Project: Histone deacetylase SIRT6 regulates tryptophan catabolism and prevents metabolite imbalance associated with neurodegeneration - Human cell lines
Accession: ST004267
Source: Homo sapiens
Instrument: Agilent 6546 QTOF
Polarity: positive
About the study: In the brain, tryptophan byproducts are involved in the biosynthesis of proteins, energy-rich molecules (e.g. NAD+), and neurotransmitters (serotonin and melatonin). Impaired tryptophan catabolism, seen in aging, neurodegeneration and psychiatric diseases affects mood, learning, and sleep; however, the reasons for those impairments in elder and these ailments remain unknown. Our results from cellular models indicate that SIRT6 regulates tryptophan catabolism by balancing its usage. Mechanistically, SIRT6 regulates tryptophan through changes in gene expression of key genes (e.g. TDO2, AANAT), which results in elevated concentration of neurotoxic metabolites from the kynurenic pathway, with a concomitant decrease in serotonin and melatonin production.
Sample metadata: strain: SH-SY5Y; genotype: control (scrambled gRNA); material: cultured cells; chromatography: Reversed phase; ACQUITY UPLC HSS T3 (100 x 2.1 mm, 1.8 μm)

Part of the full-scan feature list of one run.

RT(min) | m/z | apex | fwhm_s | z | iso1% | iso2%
8.32 | 872.702 | 2.6e4 | 26 | 3 | 127 | -
8.32 | 776.218 | 2.5e4 | 20 | - | - | -
8.32 | 910.603 | 2.5e4 | 26 | 1 | 42 | 44
8.32 | 838.234 | 2.5e4 | 23 | - | - | -
8.32 | 951.992 | 2.3e4 | 31 | 1 | 55 | -
8.32 | 952.357 | 2.3e4 | 25 | - | - | -
8.32 | 997.323 | 2.1e4 | 25 | - | - | -
8.32 | 911.037 | 2.1e4 | 23 | - | - | -
8.32 | 872.660 | 2.1e4 | 23 | 2 | 102 | -
8.32 | 722.583 | 2.0e4 | 28 | - | - | -
8.32 | 722.617 | 1.8e4 | 23 | - | - | -
8.32 | 997.276 | 1.7e4 | 28 | - | - | -
8.32 | 776.773 | 1.6e4 | 19 | - | - | -
8.32 | 873.617 | 1.6e4 | 21 | - | - | -
8.32 | 776.294 | 1.5e4 | 19 | - | - | -
8.32 | 748.568 | 1.5e4 | 15 | - | - | -
8.34 | 160.042 | 9.9e4 | 6 | - | - | -
8.34 | 664.170 | 8.1e4 | 6 | - | - | -
8.34 | 275.074 | 7.5e4 | 5 | - | - | -
8.34 | 483.153 | 7.4e4 | 6 | - | - | -
8.34 | 805.764 | 5.7e4 | 23 | - | - | -
8.34 | 837.994 | 5.4e4 | 26 | 1 | 32 | -
8.34 | 253.092 | 5.4e4 | 5 | - | - | -
8.34 | 838.034 | 5.3e4 | 25 | 1 | 32 | -
8.34 | 872.869 | 5.3e4 | 28 | - | - | -
8.34 | 805.879 | 5.1e4 | 24 | 1 | 19 | -
8.34 | 910.819 | 4.7e4 | 23 | 1 | 38 | -
8.34 | 805.918 | 4.5e4 | 26 | - | - | -
8.34 | 910.776 | 4.4e4 | 24 | - | - | -
8.34 | 838.155 | 4.0e4 | 26 | - | - | -
8.34 | 952.175 | 3.8e4 | 25 | 1 | 38 | -
8.34 | 952.219 | 3.4e4 | 26 | 1 | 33 | -
8.34 | 374.170 | 3.3e4 | 10 | - | - | -
8.34 | 952.265 | 2.8e4 | 26 | 1 | 45 | -
8.34 | 157.085 | 2.3e4 | 5 | - | - | -
8.34 | 806.034 | 2.1e4 | 28 | - | - | -
8.34 | 873.784 | 1.9e4 | 21 | - | - | -
8.34 | 873.743 | 1.8e4 | 25 | - | - | -
8.36 | 776.033 | 5.0e4 | 29 | - | - | -
8.36 | 872.827 | 4.8e4 | 24 | - | - | -
8.36 | 910.950 | 3.3e4 | 25 | - | - | -
8.36 | 805.996 | 3.0e4 | 28 | - | - | -
8.36 | 776.181 | 2.7e4 | 24 | - | - | -
8.36 | 910.556 | 2.0e4 | 25 | - | - | -
8.36 | 805.610 | 1.8e4 | 30 | - | - | -
8.36 | 806.610 | 1.8e4 | 25 | - | - | -
8.36 | 334.294 | 1.6e4 | 8 | - | - | -
8.36 | 748.532 | 1.5e4 | 26 | - | - | -
8.36 | 396.153 | 1.5e4 | 11 | - | - | -
8.38 | 272.185 | 6.1e4 | 5 | - | - | -
8.38 | 952.307 | 2.6e4 | 36 | - | - | -
8.38 | 82.945 | 2.1e4 | 58 | - | - | -
8.38 | 394.196 | 1.8e4 | 5 | - | - | -
8.40 | 204.105 | 5.7e4 | 5 | - | - | -
8.40 | 165.088 | 2.8e4 | 5 | - | - | -
8.42 | 116.107 | 7.1e4 | 5 | - | - | -
8.42 | 150.127 | 1.9e4 | 6 | - | - | -
8.44 | 789.866 | 5.2e4 | 5 | 2 | 74 | -
8.44 | 251.185 | 2.7e4 | 8 | - | - | -
8.44 | 271.151 | 1.4e4 | 9 | - | - | -
8.47 | 217.154 | 6.6e4 | 6 | - | - | -
8.47 | 481.174 | 6.2e4 | 6 | - | - | -
8.47 | 800.857 | 2.5e4 | 5 | - | - | -
8.47 | 227.125 | 1.9e4 | 6 | - | - | -
8.49 | 90.976 | 1.1e5 | 184 | - | - | -
8.51 | 537.150 | 4.9e4 | 11 | 1 | 27 | -
8.51 | 156.042 | 3.1e4 | 56 | - | - | -
8.51 | 179.064 | 1.9e4 | 5 | - | - | -
8.53 | 80.948 | 5.8e4 | 86 | - | - | -
8.53 | 208.097 | 4.8e4 | 5 | - | - | -
8.53 | 122.060 | 3.9e4 | 5 | - | - | -
8.53 | 952.084 | 1.9e4 | 9 | - | - | -
8.55 | 137.059 | 2.7e4 | 5 | - | - | -
8.55 | 223.094 | 1.5e4 | 8 | - | - | -
8.57 | 440.148 | 9.0e4 | 5 | 1 | 25 | -
8.57 | 138.054 | 5.5e4 | 6 | - | - | -
8.57 | 172.042 | 5.0e4 | 6 | - | - | -
8.57 | 317.193 | 2.1e4 | 9 | - | - | -
8.57 | 207.099 | 1.4e4 | 20 | - | - | -
8.59 | 229.141 | 8.7e4 | 10 | 1 | 13 | -
8.59 | 456.985 | 2.3e4 | 6 | - | - | -
8.59 | 207.159 | 1.6e4 | 11 | - | - | -
8.59 | 398.171 | 1.5e4 | 8 | - | - | -
8.61 | 399.026 | 1.1e5 | 8 | 1 | 23 | -
8.61 | 260.089 | 1.0e5 | 5 | - | - | -
8.61 | 753.081 | 9.4e4 | 5 | 1 | 43 | -
8.61 | 617.245 | 7.4e4 | 4 | 1 | 36 | -
8.61 | 285.130 | 7.3e4 | 5 | - | - | -
8.61 | 639.227 | 7.2e4 | 6 | 1 | 37 | 13
8.61 | 220.096 | 6.4e4 | 5 | - | - | -
8.61 | 347.082 | 6.2e4 | 9 | 1 | 19 | 15
8.61 | 238.035 | 4.5e4 | 6 | - | - | -
8.61 | 393.019 | 4.5e4 | 6 | - | - | -
8.61 | 246.021 | 3.8e4 | 6 | 2 | 28 | -
8.61 | 417.037 | 3.0e4 | 6 | - | - | -
8.61 | 230.046 | 2.5e4 | 6 | - | - | -
8.61 | 775.063 | 2.4e4 | 5 | - | - | -
8.61 | 457.988 | 2.1e4 | 5 | - | - | -
8.61 | 247.021 | 2.0e4 | 6 | - | - | -
8.61 | 281.135 | 1.6e4 | 6 | - | - | -
8.61 | 914.969 | 1.5e4 | 6 | - | - | -
8.63 | 224.125 | 3.1e4 | 8 | - | - | -
8.63 | 241.104 | 2.7e4 | 6 | - | - | -
8.63 | 311.145 | 2.1e4 | 8 | - | - | -
8.63 | 202.143 | 1.9e4 | 8 | - | - | -
8.63 | 374.114 | 1.9e4 | 5 | - | - | -
8.65 | 661.234 | 5.8e4 | 5 | 1 | 36 | -
8.65 | 132.077 | 3.5e4 | 99 | - | - | -
8.65 | 751.135 | 2.9e4 | 6 | 1 | 41 | -
8.67 | 683.217 | 9.4e4 | 5 | - | - | -
8.67 | 160.042 | 7.2e4 | 5 | - | - | -
8.67 | 210.112 | 4.4e4 | 6 | - | - | -
8.67 | 474.189 | 3.5e4 | 5 | - | - | -
8.67 | 454.163 | 3.2e4 | 5 | - | - | -
8.67 | 353.380 | 3.0e4 | 5 | - | - | -
8.67 | 232.094 | 3.0e4 | 5 | - | - | -
8.67 | 419.061 | 2.6e4 | 6 | - | - | -
8.67 | 216.548 | 2.5e4 | 6 | - | - | -
8.67 | 913.022 | 2.3e4 | 6 | 1 | 42 | -
8.70 | 397.080 | 9.5e4 | 9 | 1 | 20 | -
8.70 | 357.087 | 4.1e4 | 9 | - | - | -
8.70 | 749.188 | 4.1e4 | 5 | 1 | 40 | -
8.70 | 771.169 | 2.5e4 | 6 | - | - | -
8.70 | 164.143 | 1.9e4 | 6 | - | - | -
8.70 | 329.153 | 1.5e4 | 8 | - | - | -
8.70 | 793.151 | 1.4e4 | 5 | - | - | -
8.72 | 205.083 | 1.5e4 | 5 | - | - | -
8.74 | 410.137 | 7.9e4 | 5 | 1 | 26 | -
8.74 | 83.060 | 2.3e4 | 367 | - | - | -
8.74 | 455.038 | 2.0e4 | 5 | - | - | -
8.76 | 274.201 | 6.6e4 | 6 | - | - | -
8.76 | 193.083 | 5.1e4 | 5 | - | - | -
8.76 | 267.156 | 3.8e4 | 6 | - | - | -
8.76 | 171.101 | 2.8e4 | 13 | - | - | -
8.76 | 188.128 | 1.6e4 | 16 | - | - | -
8.76 | 933.125 | 1.5e4 | 14 | - | - | -
8.78 | 142.122 | 2.9e4 | 5 | - | - | -
8.82 | 299.109 | 7.5e4 | 8 | 1 | 17 | -
8.84 | 872.785 | 1.5e4 | 58 | 1 | 69 | -
8.86 | 353.047 | 2.3e4 | 5 | - | - | -
8.86 | 305.154 | 2.2e4 | 6 | - | - | -
8.86 | 837.954 | 1.8e4 | 48 | - | - | -
8.88 | 130.159 | 4.3e4 | 6 | - | - | -
8.88 | 273.167 | 3.0e4 | 10 | - | - | -
8.88 | 942.152 | 1.5e4 | 15 | - | - | -
8.92 | 239.089 | 1.1e5 | 6 | - | - | -
8.92 | 985.880 | 1.6e4 | 16 | - | - | -
8.95 | 262.237 | 6.9e4 | 4 | - | - | -
8.95 | 317.193 | 1.7e4 | 6 | - | - | -
8.97 | 900.279 | 2.1e4 | 31 | - | - | -
8.97 | 403.092 | 1.9e4 | 5 | - | - | -
8.97 | 223.094 | 1.8e4 | 11 | - | - | -
8.97 | 290.141 | 1.7e4 | 5 | - | - | -
8.97 | 862.809 | 1.6e4 | 29 | - | - | -
8.99 | 208.190 | 8.4e4 | 6 | - | - | -
8.99 | 89.060 | 8.2e4 | 6 | - | - | -
8.99 | 243.087 | 6.0e4 | 4 | - | - | -
8.99 | 158.961 | 5.7e4 | 197 | - | - | -
8.99 | 986.258 | 4.3e4 | 41 | 1 | 41 | -
8.99 | 101.096 | 3.5e4 | 5 | - | - | -
8.99 | 186.127 | 3.2e4 | 5 | - | - | -
8.99 | 215.097 | 3.1e4 | 9 | - | - | -
8.99 | 863.019 | 2.3e4 | 36 | - | - | -
8.99 | 835.096 | 1.6e4 | 6 | - | - | -
8.99 | 57.070 | 1.5e4 | 5 | - | - | -
8.99 | 834.893 | 1.5e4 | 24 | - | - | -
9.01 | 234.206 | 9.1e4 | 5 | - | - | -
9.01 | 513.146 | 7.4e4 | 5 | - | - | -
9.01 | 900.541 | 3.4e4 | 33 | 1 | 34 | -
9.03 | 986.163 | 4.5e4 | 34 | - | - | -
9.03 | 986.067 | 4.0e4 | 34 | - | - | -
9.03 | 231.170 | 3.2e4 | 8 | - | - | -
9.03 | 986.495 | 1.6e4 | 30 | - | - | -
9.05 | 171.101 | 6.1e4 | 5 | - | - | -
9.05 | 941.291 | 4.7e4 | 31 | - | - | -
9.05 | 941.383 | 4.6e4 | 31 | - | - | -
9.05 | 211.094 | 3.4e4 | 6 | - | - | -
9.05 | 985.972 | 3.0e4 | 34 | 3 | 114 | -
9.05 | 862.893 | 2.4e4 | 34 | 1 | 38 | -
9.07 | 257.136 | 7.7e4 | 9 | - | - | -
9.07 | 986.114 | 4.8e4 | 34 | 1 | 37 | -
9.07 | 986.210 | 4.6e4 | 36 | 1 | 40 | -
9.07 | 900.496 | 4.4e4 | 33 | 1 | 32 | -
9.07 | 900.454 | 4.0e4 | 33 | 1 | 37 | -
9.07 | 941.246 | 3.9e4 | 31 | 1 | 48 | -
9.07 | 941.519 | 3.6e4 | 33 | 1 | 52 | -
9.07 | 986.019 | 3.6e4 | 39 | - | - | -
9.07 | 941.201 | 3.4e4 | 30 | 1 | 50 | -
9.07 | 900.410 | 3.3e4 | 35 | 1 | 43 | -
9.07 | 986.353 | 2.9e4 | 31 | 1 | 60 | -
9.07 | 863.060 | 2.8e4 | 30 | - | - | -
9.07 | 862.977 | 2.8e4 | 29 | - | - | -
9.07 | 985.925 | 2.6e4 | 23 | 1 | 50 | 35
9.07 | 900.323 | 2.6e4 | 34 | - | - | -
9.07 | 219.138 | 2.4e4 | 6 | - | - | -
9.07 | 277.141 | 2.2e4 | 5 | - | - | -
9.07 | 986.449 | 2.0e4 | 28 | - | - | -
9.07 | 223.130 | 1.6e4 | 8 | - | - | -
9.07 | 900.235 | 1.4e4 | 35 | - | - | -
9.07 | 828.538 | 1.4e4 | 34 | - | - | -
